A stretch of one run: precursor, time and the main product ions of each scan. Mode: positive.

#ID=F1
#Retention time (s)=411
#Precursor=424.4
|ProductMz|Int.|
|---|---|
|76.4|220|
|127.1|133|
|127.4|207|
|133.1|203|
|239.1|133|
|295.2|129|
|363.3|141|
|381.2|162|
|383.2|999|
|384.2|352|
|386.6|137|
|402.2|220|
|407.3|883|
|407.4|141|
|408.3|386|
|414.8|129|
|422.3|162|
|424.3|162|

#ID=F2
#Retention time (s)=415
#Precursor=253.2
|ProductMz|Int.|
|---|---|
|136.3|139|
|179.5|54|
|199.4|356|
|233.1|333|
|233.1|333|
|251.1|287|
|253.1|380|
|253.2|999|

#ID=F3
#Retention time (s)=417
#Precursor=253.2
|ProductMz|Int.|
|---|---|
|129.3|52|
|130.9|14|
|198.9|103|
|253.1|98|
|253.2|999|

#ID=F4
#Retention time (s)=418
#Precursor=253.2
|ProductMz|Int.|
|---|---|
|120.0|252|
|136.1|188|
|218.9|210|
|219.2|183|
|222.1|226|
|251.2|220|
|253.2|231|
|253.2|999|

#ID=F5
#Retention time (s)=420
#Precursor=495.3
|ProductMz|Int.|
|---|---|
|80.1|125|
|107.1|105|
|142.9|117|
|155.8|140|
|195.3|111|
|210.0|108|
|227.0|119|
|247.1|111|
|250.2|117|
|252.1|111|
|407.2|122|
|427.2|999|
|428.2|294|
|429.2|111|
|493.2|192|
|493.3|114|
|495.2|128|
|495.3|157|

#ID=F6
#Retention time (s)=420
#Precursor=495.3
|ProductMz|Int.|
|---|---|
|86.7|126|
|142.9|190|
|159.0|118|
|194.1|141|
|206.7|129|
|226.9|115|
|243.9|118|
|265.2|115|
|395.2|123|
|427.2|999|
|427.5|149|
|428.2|534|
|429.2|287|
|429.3|121|
|429.5|115|
|493.3|112|
|495.2|141|
|495.3|112|

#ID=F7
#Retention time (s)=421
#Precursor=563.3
|ProductMz|Int.|
|---|---|
|142.9|363|
|188.7|144|
|227.0|178|
|261.1|123|
|263.1|277|
|267.2|154|
|283.0|157|
|322.3|157|
|350.5|202|
|424.9|150|
|427.2|999|
|427.3|133|
|428.2|465|
|429.2|229|
|495.2|147|
|497.2|123|
|561.4|260|
|563.2|246|

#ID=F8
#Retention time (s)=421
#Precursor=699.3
|ProductMz|Int.|
|---|---|
|142.9|229|
|143.4|191|
|159.0|207|
|220.0|251|
|220.9|279|
|322.3|207|
|337.1|224|
|399.2|437|
|404.0|202|
|427.2|999|
|428.2|333|
|430.9|344|
|495.2|486|
|563.2|775|
|565.2|213|
|669.8|262|
|696.2|207|
|699.0|240|

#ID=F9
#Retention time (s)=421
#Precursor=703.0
|ProductMz|Int.|
|---|---|
|102.3|515|
|142.9|373|
|253.7|535|
|325.3|717|
|326.3|565|
|362.9|424|
|364.9|404|
|402.3|444|
|405.2|626|
|421.2|414|
|427.2|999|
|429.2|383|
|430.9|353|
|471.2|363|
|475.3|363|
|564.2|484|
|631.2|373|
|702.6|394|

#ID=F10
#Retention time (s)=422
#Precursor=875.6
|ProductMz|Int.|
|---|---|
|89.9|160|
|142.9|200|
|144.9|136|
|274.1|163|
|309.9|139|
|369.3|269|
|370.3|347|
|427.2|595|
|430.9|150|
|449.3|184|
|471.2|999|
|472.2|445|
|473.2|415|
|474.2|146|
|505.3|150|
|694.9|163|
|833.6|150|
|875.5|662|

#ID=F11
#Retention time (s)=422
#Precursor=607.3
|ProductMz|Int.|
|---|---|
|104.6|197|
|117.8|159|
|142.9|184|
|264.9|167|
|307.3|176|
|427.2|201|
|471.2|999|
|472.2|219|
|472.3|193|
|473.2|154|
|539.2|150|
|540.2|159|
|540.8|180|
|550.2|176|
|581.7|244|
|585.8|154|
|603.9|167|
|605.4|163|

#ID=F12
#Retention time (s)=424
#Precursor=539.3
|ProductMz|Int.|
|---|---|
|142.9|140|
|227.1|70|
|263.1|64|
|344.1|83|
|391.3|67|
|427.2|126|
|428.2|57|
|449.2|59|
|470.5|64|
|471.2|999|
|471.3|80|
|472.2|204|
|473.2|104|
|474.2|70|
|498.5|67|
|509.2|75|
|539.2|83|
|539.3|62|

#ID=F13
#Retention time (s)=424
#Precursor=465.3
|ProductMz|Int.|
|---|---|
|177.0|322|
|185.1|205|
|251.2|226|
|254.2|246|
|271.2|219|
|288.2|253|
|289.2|322|
|336.3|479|
|358.0|260|
|369.3|999|
|386.3|342|
|427.2|486|
|428.2|267|
|439.2|246|
|449.3|465|
|463.4|226|
|465.2|274|
|465.4|219|

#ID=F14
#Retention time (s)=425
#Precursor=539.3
|ProductMz|Int.|
|---|---|
|142.9|102|
|161.4|55|
|279.9|60|
|307.3|55|
|367.3|57|
|375.3|51|
|391.3|124|
|405.2|53|
|427.0|74|
|427.2|148|
|442.5|68|
|471.2|999|
|472.2|204|
|473.2|53|
|498.5|55|
|503.8|63|
|516.5|74|
|536.4|58|

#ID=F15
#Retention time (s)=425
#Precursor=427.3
|ProductMz|Int.|
|---|---|
|125.0|67|
|133.1|77|
|135.1|88|
|142.9|103|
|151.1|360|
|152.1|80|
|159.0|64|
|196.4|68|
|227.0|71|
|291.6|84|
|296.6|64|
|347.2|62|
|347.3|798|
|348.3|322|
|349.3|84|
|407.2|85|
|425.3|75|
|427.2|999|

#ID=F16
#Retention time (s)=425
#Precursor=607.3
|ProductMz|Int.|
|---|---|
|144.9|213|
|171.8|142|
|279.2|178|
|305.3|195|
|321.7|160|
|338.9|195|
|430.9|195|
|471.2|999|
|471.3|240|
|472.2|191|
|472.2|240|
|473.2|173|
|539.2|204|
|539.3|151|
|564.4|164|
|576.3|355|
|605.4|160|
|607.2|191|

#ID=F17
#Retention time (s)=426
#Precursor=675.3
|ProductMz|Int.|
|---|---|
|139.6|75|
|191.1|48|
|198.8|51|
|246.8|52|
|343.8|52|
|346.9|58|
|348.3|999|
|349.3|296|
|350.3|84|
|351.3|54|
|351.3|61|
|369.3|87|
|471.2|169|
|472.2|127|
|515.3|57|
|539.2|54|
|607.2|49|
|608.2|52|

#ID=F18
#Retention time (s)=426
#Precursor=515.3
|ProductMz|Int.|
|---|---|
|81.6|21|
|142.9|55|
|195.1|24|
|219.8|21|
|239.1|23|
|309.6|23|
|347.3|37|
|383.2|25|
|391.3|41|
|395.3|20|
|396.3|22|
|411.3|44|
|412.3|26|
|413.3|23|
|471.2|36|
|515.1|20|
|515.3|999|
|515.3|37|

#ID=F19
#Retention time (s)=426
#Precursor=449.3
|ProductMz|Int.|
|---|---|
|106.8|42|
|135.6|40|
|273.3|41|
|369.3|999|
|370.3|251|
|370.4|41|
|449.3|180|

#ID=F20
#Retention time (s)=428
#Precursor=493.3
|ProductMz|Int.|
|---|---|
|278.2|40|
|352.8|45|
|367.2|47|
|383.2|40|
|411.9|46|
|413.3|999|
|414.3|240|
|415.3|127|
|471.2|42|
|491.0|51|
|491.7|46|
|493.3|95|

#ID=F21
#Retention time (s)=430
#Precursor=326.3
|ProductMz|Int.|
|---|---|
|98.5|38|
|122.2|47|
|124.1|31|
|163.2|29|
|170.3|29|
|195.1|28|
|219.9|32|
|260.5|33|
|264.9|35|
|265.2|31|
|266.3|43|
|287.9|30|
|303.3|29|
|308.3|51|
|309.3|133|
|310.3|29|
|324.3|29|
|326.3|999|

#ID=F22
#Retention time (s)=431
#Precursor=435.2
|ProductMz|Int.|
|---|---|
|130.0|193|
|158.6|142|
|159.0|131|
|185.5|128|
|193.5|164|
|195.1|153|
|262.1|128|
|336.6|120|
|367.2|999|
|369.2|200|
|369.3|128|
|388.2|131|
|394.3|135|
|397.2|135|
|428.5|182|
|429.5|124|
|435.2|226|
|435.4|168|

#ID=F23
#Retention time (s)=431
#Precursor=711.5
|ProductMz|Int.|
|---|---|
|142.9|470|
|144.9|324|
|176.1|278|
|227.0|384|
|315.1|324|
|324.3|324|
|367.2|212|
|367.2|423|
|368.2|245|
|385.2|258|
|388.2|278|
|388.3|357|
|473.2|258|
|487.9|265|
|559.3|278|
|710.0|251|
|711.4|999|
|711.4|271|

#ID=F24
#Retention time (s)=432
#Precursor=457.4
|ProductMz|Int.|
|---|---|
|204.0|61|
|347.2|141|
|348.3|109|
|415.2|96|
|436.9|106|
|453.6|64|
|454.3|106|
|454.6|148|
|454.9|67|
|457.3|103|
|457.4|999|

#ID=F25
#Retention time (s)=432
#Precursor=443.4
|ProductMz|Int.|
|---|---|
|78.1|239|
|89.7|180|
|129.0|161|
|203.0|134|
|288.9|216|
|347.3|129|
|347.3|230|
|348.3|189|
|361.2|203|
|379.2|203|
|397.2|193|
|398.2|170|
|414.1|166|
|415.2|239|
|441.3|147|
|443.2|166|
|443.3|999|
|443.4|157|

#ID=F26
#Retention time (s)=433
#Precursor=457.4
|ProductMz|Int.|
|---|---|
|128.9|73|
|135.1|278|
|343.2|209|
|348.3|162|
|370.2|162|
|377.2|145|
|436.2|179|
|455.2|184|
|455.3|145|
|457.4|999|
|457.4|124|

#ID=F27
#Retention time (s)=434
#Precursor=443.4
|ProductMz|Int.|
|---|---|
|133.1|127|
|278.4|132|
|300.2|101|
|347.3|223|
|357.3|61|
|361.2|177|
|362.2|162|
|367.2|198|
|370.0|177|
|375.3|162|
|379.2|198|
|383.2|96|
|397.2|203|
|415.2|91|
|435.1|147|
|441.3|259|
|443.1|203|
|443.3|999|

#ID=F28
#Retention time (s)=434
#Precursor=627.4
|ProductMz|Int.|
|---|---|
|290.3|290|
|305.3|163|
|311.3|177|
|328.9|191|
|347.2|182|
|348.3|182|
|382.3|159|
|413.3|177|
|414.4|173|
|459.2|196|
|472.2|191|
|479.3|173|
|515.3|173|
|531.4|149|
|546.4|313|
|557.1|163|
|559.3|999|
|560.3|527|

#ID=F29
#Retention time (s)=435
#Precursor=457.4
|ProductMz|Int.|
|---|---|
|97.6|86|
|123.8|33|
|149.1|33|
|265.4|93|
|289.4|106|
|295.2|304|
|320.4|99|
|320.9|218|
|378.3|284|
|423.2|60|
|423.8|298|
|454.5|139|
|455.3|179|
|455.3|199|
|457.4|999|

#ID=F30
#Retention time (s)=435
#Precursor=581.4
|ProductMz|Int.|
|---|---|
|94.7|82|
|113.0|75|
|142.9|130|
|159.6|89|
|245.7|87|
|311.9|76|
|314.1|76|
|498.3|71|
|500.3|67|
|501.4|999|
|502.4|451|
|502.4|140|
|503.4|90|
|515.3|193|
|517.3|135|
|522.2|73|
|578.4|75|
|579.4|69|

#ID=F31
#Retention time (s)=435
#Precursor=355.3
|ProductMz|Int.|
|---|---|
|97.1|323|
|165.6|215|
|171.6|157|
|288.9|201|
|295.3|152|
|302.2|166|
|303.3|88|
|303.5|69|
|313.0|201|
|313.3|201|
|321.3|240|
|331.3|323|
|332.3|162|
|333.3|450|
|333.3|142|
|334.6|152|
|353.2|309|
|355.3|999|

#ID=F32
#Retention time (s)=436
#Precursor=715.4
|ProductMz|Int.|
|---|---|
|239.1|118|
|242.9|113|
|312.9|113|
|367.2|148|
|442.9|102|
|481.4|115|
|527.4|271|
|594.9|110|
|633.5|110|
|638.5|124|
|647.3|999|
|647.4|239|
|647.6|105|
|648.4|392|
|649.3|247|
|712.4|105|
|713.4|113|
|713.9|113|

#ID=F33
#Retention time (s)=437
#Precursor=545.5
|ProductMz|Int.|
|---|---|
|95.9|354|
|190.1|437|
|195.3|302|
|226.9|448|
|236.1|385|
|265.5|166|
|277.1|135|
|341.0|343|
|367.2|260|
|369.2|250|
|373.2|312|
|462.4|260|
|498.9|146|
|510.0|416|
|517.8|552|
|543.4|427|
|545.3|260|
|545.4|999|

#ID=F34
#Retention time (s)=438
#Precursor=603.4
|ProductMz|Int.|
|---|---|
|131.5|49|
|133.1|42|
|142.9|78|
|193.1|42|
|239.1|76|
|264.2|41|
|275.3|46|
|294.7|43|
|309.1|45|
|309.2|49|
|327.2|45|
|483.4|185|
|484.4|67|
|523.4|52|
|523.4|168|
|524.4|57|
|555.4|42|
|603.3|999|

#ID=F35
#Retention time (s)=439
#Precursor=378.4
|ProductMz|Int.|
|---|---|
|148.3|145|
|152.1|136|
|196.9|68|
|201.2|126|
|210.5|92|
|228.2|142|
|231.3|117|
|269.8|52|
|270.2|37|
|297.2|145|
|299.9|120|
|361.9|52|
|363.3|99|
|378.3|96|
|378.3|999|

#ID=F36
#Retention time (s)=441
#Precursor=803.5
|ProductMz|Int.|
|---|---|
|226.9|390|
|279.9|177|
|285.0|188|
|321.4|172|
|500.1|172|
|571.4|167|
|604.3|223|
|615.4|218|
|616.5|167|
|623.5|249|
|721.5|700|
|722.5|304|
|723.5|177|
|735.4|999|
|736.4|563|
|737.4|467|
|738.4|203|
|803.4|857|

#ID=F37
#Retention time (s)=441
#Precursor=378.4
|ProductMz|Int.|
|---|---|
|142.9|60|
|197.5|210|
|243.9|171|
|253.4|21|
|262.2|117|
|272.9|89|
|329.3|135|
|335.2|68|
|339.2|146|
|378.3|89|
|378.3|999|

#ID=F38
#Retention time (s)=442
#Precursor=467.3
|ProductMz|Int.|
|---|---|
|125.8|103|
|204.9|103|
|220.3|88|
|289.0|66|
|329.2|56|
|353.3|81|
|354.3|100|
|409.8|105|
|416.3|289|
|417.3|113|
|417.4|22|
|435.8|54|
|447.3|34|
|467.0|78|
|467.2|27|
|467.2|999|
|467.3|120|
|467.7|22|

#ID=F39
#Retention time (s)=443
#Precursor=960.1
|ProductMz|Int.|
|---|---|
|142.2|171|
|195.0|145|
|259.4|145|
|273.0|171|
|367.2|145|
|691.4|298|
|806.1|197|
|817.4|210|
|823.4|311|
|825.3|162|
|825.5|193|
|842.8|149|
|891.4|175|
|955.5|197|
|956.5|241|
|956.5|342|
|958.5|166|
|960.0|999|

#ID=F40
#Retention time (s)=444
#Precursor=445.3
|ProductMz|Int.|
|---|---|
|151.0|90|
|156.4|58|
|227.0|73|
|279.2|86|
|332.8|101|
|379.2|88|
|395.6|39|
|398.1|32|
|410.2|95|
|413.1|45|
|417.2|67|
|439.8|62|
|443.2|54|
|443.3|73|
|445.2|999|
|445.3|62|
|445.4|86|

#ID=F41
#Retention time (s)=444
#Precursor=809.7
|ProductMz|Int.|
|---|---|
|159.0|194|
|230.9|146|
|317.6|138|
|394.9|121|
|399.1|138|
|430.9|154|
|446.9|206|
|530.3|170|
|603.3|154|
|607.1|158|
|609.9|158|
|632.9|198|
|691.3|178|
|697.1|166|
|710.8|146|
|807.6|170|
|809.6|999|
|809.7|138|

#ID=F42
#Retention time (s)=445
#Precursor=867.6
|ProductMz|Int.|
|---|---|
|221.0|113|
|247.6|123|
|325.0|95|
|326.0|95|
|603.4|103|
|747.5|141|
|748.5|146|
|749.5|98|
|779.3|100|
|780.4|103|
|787.6|95|
|823.4|98|
|833.8|110|
|855.8|105|
|865.8|95|
|867.2|123|
|867.5|999|
|867.7|126|

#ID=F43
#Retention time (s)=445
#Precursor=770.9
|ProductMz|Int.|
|---|---|
|142.9|354|
|159.0|336|
|176.1|354|
|225.1|442|
|242.9|530|
|251.1|318|
|254.9|424|
|281.5|433|
|363.7|451|
|367.2|327|
|385.2|424|
|430.9|610|
|440.9|469|
|457.8|336|
|566.9|389|
|636.9|336|
|677.5|999|
|678.5|362|

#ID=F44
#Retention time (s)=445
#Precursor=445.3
|ProductMz|Int.|
|---|---|
|213.0|97|
|308.9|92|
|333.4|125|
|376.3|45|
|379.3|50|
|387.2|120|
|394.3|125|
|394.8|159|
|416.3|120|
|443.4|89|
|445.2|999|
|445.3|89|
|445.3|125|

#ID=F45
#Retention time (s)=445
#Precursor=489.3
|ProductMz|Int.|
|---|---|
|82.6|144|
|227.0|114|
|233.0|144|
|249.2|144|
|264.0|181|
|316.9|44|
|353.3|122|
|413.3|118|
|420.9|125|
|423.2|48|
|423.2|221|
|424.9|144|
|438.3|166|
|438.8|166|
|439.5|74|
|487.4|114|
|489.3|999|
|489.3|188|

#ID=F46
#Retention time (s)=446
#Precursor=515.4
|ProductMz|Int.|
|---|---|
|192.8|159|
|239.1|287|
|246.2|133|
|392.9|154|
|406.3|181|
|435.4|85|
|445.2|250|
|449.2|207|
|461.3|128|
|471.9|154|
|475.9|138|
|490.0|319|
|512.3|345|
|512.8|207|
|512.8|144|
|515.3|138|
|515.4|999|
|515.6|122|

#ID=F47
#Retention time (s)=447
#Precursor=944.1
|ProductMz|Int.|
|---|---|
|227.0|755|
|269.0|280|
|334.9|250|
|337.1|202|
|447.3|202|
|574.8|256|
|630.9|274|
|702.9|250|
|779.4|190|
|796.0|196|
|799.8|208|
|853.6|214|
|887.3|220|
|907.8|268|
|919.9|274|
|923.8|494|
|944.0|999|
|944.1|274|

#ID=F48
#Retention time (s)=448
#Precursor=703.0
|ProductMz|Int.|
|---|---|
|159.0|231|
|226.9|456|
|353.3|225|
|362.9|225|
|371.2|225|
|409.8|260|
|430.9|676|
|567.4|283|
|579.1|277|
|633.5|999|
|634.5|716|
|634.9|225|
|635.5|243|
|636.5|335|
|636.9|260|
|677.4|318|
|700.0|214|
|700.5|237|

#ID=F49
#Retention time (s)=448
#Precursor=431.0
|ProductMz|Int.|
|---|---|
|159.0|359|
|190.0|340|
|226.9|999|
|228.0|269|
|351.5|64|
|362.9|186|
|367.2|288|
|394.3|282|
|395.3|243|
|428.2|340|
|428.3|166|
|428.3|397|
|429.3|429|
|429.4|192|
|429.4|64|
|431.3|173|
|431.3|327|
|431.4|205|

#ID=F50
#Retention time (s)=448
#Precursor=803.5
|ProductMz|Int.|
|---|---|
|227.0|217|
|228.9|217|
|302.9|223|
|339.0|223|
|400.3|264|
|571.6|223|
|604.3|241|
|615.4|535|
|718.9|235|
|721.5|294|
|722.1|223|
|722.5|376|
|735.4|999|
|736.4|259|
|792.3|247|
|799.5|382|
|800.1|229|
|801.4|223|

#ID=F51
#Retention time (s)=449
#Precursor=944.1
|ProductMz|Int.|
|---|---|
|121.1|236|
|287.2|296|
|295.1|220|
|363.9|269|
|379.1|252|
|407.3|192|
|429.2|230|
|539.3|263|
|568.9|236|
|625.3|176|
|665.5|187|
|838.8|181|
|839.8|274|
|853.8|181|
|855.4|192|
|885.8|176|
|944.0|999|
|944.1|368|

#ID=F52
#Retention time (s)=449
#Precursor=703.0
|ProductMz|Int.|
|---|---|
|159.0|323|
|227.0|266|
|230.9|447|
|334.2|428|
|362.9|371|
|363.9|304|
|365.1|285|
|416.3|361|
|430.9|999|
|498.9|304|
|501.9|361|
|631.1|342|
|633.1|295|
|633.5|295|
|634.4|552|
|700.0|304|
|701.3|438|
|703.3|409|

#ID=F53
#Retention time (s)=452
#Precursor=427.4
|ProductMz|Int.|
|---|---|
|79.4|47|
|149.8|106|
|153.2|90|
|159.0|77|
|227.0|268|
|240.6|50|
|288.9|82|
|295.0|72|
|333.4|45|
|335.9|49|
|356.8|52|
|364.3|72|
|367.3|62|
|412.1|49|
|419.7|54|
|427.2|57|
|427.2|52|
|427.3|999|

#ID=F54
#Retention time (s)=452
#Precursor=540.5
|ProductMz|Int.|
|---|---|
|133.1|644|
|249.9|612|
|327.2|870|
|334.8|467|
|336.9|516|
|358.0|725|
|428.0|500|
|428.9|628|
|457.3|644|
|458.4|483|
|474.9|983|
|475.1|709|
|523.4|564|
|523.4|870|
|524.4|758|
|526.4|644|
|540.4|999|
|540.5|758|

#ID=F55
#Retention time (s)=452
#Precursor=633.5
|ProductMz|Int.|
|---|---|
|157.1|72|
|159.0|70|
|203.9|78|
|218.1|84|
|226.9|131|
|244.4|80|
|255.4|74|
|300.2|88|
|345.3|96|
|362.9|100|
|379.3|86|
|422.9|80|
|430.9|88|
|497.1|90|
|578.4|90|
|629.4|88|
|631.2|92|
|633.5|999|

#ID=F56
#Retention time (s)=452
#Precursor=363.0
|ProductMz|Int.|
|---|---|
|96.8|287|
|118.7|279|
|156.9|369|
|159.0|369|
|177.8|229|
|184.9|360|
|217.4|295|
|227.0|999|
|229.3|180|
|283.3|270|
|294.1|311|
|357.5|246|
|362.7|139|
|363.1|237|
|363.1|328|
|363.2|311|

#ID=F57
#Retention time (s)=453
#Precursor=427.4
|ProductMz|Int.|
|---|---|
|154.6|88|
|159.0|72|
|224.5|95|
|226.3|57|
|227.0|125|
|256.2|79|
|269.7|88|
|271.1|66|
|271.2|79|
|271.3|118|
|340.2|70|
|359.6|106|
|384.5|70|
|423.2|59|
|425.2|88|
|425.3|93|
|427.3|999|
|427.4|116|

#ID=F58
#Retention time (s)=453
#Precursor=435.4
|ProductMz|Int.|
|---|---|
|127.1|364|
|133.1|364|
|133.1|432|
|141.2|398|
|184.9|381|
|221.1|694|
|239.2|643|
|261.7|440|
|285.3|508|
|320.9|381|
|325.3|356|
|369.3|483|
|370.3|339|
|371.0|347|
|412.3|390|
|427.5|313|
|435.3|372|
|435.4|999|

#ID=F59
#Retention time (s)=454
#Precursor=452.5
|ProductMz|Int.|
|---|---|
|104.0|481|
|177.1|415|
|227.0|386|
|239.2|358|
|241.2|349|
|293.4|47|
|326.2|320|
|329.3|302|
|342.4|47|
|433.1|189|
|435.4|999|
|435.8|236|
|436.4|405|
|437.4|122|
|440.0|207|
|452.4|302|

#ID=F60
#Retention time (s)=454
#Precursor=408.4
|ProductMz|Int.|
|---|---|
|93.2|231|
|118.3|300|
|135.5|269|
|177.1|256|
|195.1|599|
|227.0|275|
|297.2|281|
|325.3|256|
|367.2|300|
|391.3|999|
|391.4|418|
|392.3|250|
|393.3|237|
|406.2|262|
|406.3|237|
|406.7|337|
|408.3|343|
|408.4|250|

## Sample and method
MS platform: maXis
Preparation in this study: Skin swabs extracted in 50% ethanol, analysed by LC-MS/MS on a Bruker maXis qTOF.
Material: beauty product
Run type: standard
Project: 3D molecular analysis of skin surface Time Course -man-Face. MS/MS Data
